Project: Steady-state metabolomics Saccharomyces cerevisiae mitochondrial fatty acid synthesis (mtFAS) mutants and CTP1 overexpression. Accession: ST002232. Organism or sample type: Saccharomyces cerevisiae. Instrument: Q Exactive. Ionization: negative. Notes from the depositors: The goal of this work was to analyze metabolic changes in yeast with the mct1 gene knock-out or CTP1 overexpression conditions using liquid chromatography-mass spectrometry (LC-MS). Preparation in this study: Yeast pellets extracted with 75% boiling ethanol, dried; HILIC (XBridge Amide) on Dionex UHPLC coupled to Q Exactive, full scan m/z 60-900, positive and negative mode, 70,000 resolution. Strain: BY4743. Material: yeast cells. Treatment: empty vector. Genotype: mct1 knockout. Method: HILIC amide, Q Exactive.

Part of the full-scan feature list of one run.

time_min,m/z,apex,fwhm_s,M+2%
5.79,82.041,6.0e6,4,-
5.79,106.045,3.4e6,4,-
5.81,82.030,7.6e6,4,-
5.82,133.052,1.4e7,7,-
5.82,183.068,1.1e7,7,-
5.82,93.010,9.4e6,6,-
5.82,155.037,9.3e6,5,-
5.82,160.052,8.6e6,5,-
5.82,177.078,5.9e6,15,-
5.82,141.021,4.5e6,2,-
5.82,108.057,4.3e6,9,-
5.82,144.044,3.5e6,2,-
5.82,121.028,3.1e6,2,-
5.82,118.005,2.8e6,2,-
5.82,129.034,2.7e6,2,-
5.82,119.062,4.2e6,9,-
5.82,203.094,2.7e6,12,-
5.83,144.057,1.7e7,7,-
5.83,124.052,1.6e7,9,-
5.83,150.068,1.1e7,7,-
5.83,123.057,9.2e6,9,-
5.83,82.030,7.1e6,2,-
5.83,82.041,5.5e6,3,-
5.83,81.046,4.2e6,2,-
5.83,138.068,3.5e6,7,-
5.83,452.280,4.7e6,7,-
5.84,134.895,1.6e7,1,-
5.84,136.892,5.0e6,2,-
5.84,134.073,3.6e6,14,-
5.84,112.041,3.3e6,2,-
5.84,130.046,2.9e6,3,-
5.85,251.105,3.0e6,7,-
5.85,90.012,3.1e6,1,-
5.86,237.089,6.9e6,7,-
5.86,141.021,3.6e6,2,-
5.86,170.073,3.0e6,7,-
5.87,201.078,4.3e6,11,-
5.87,224.094,3.5e6,11,-
5.87,199.063,3.2e6,11,-
5.88,190.018,3.0e6,1,-
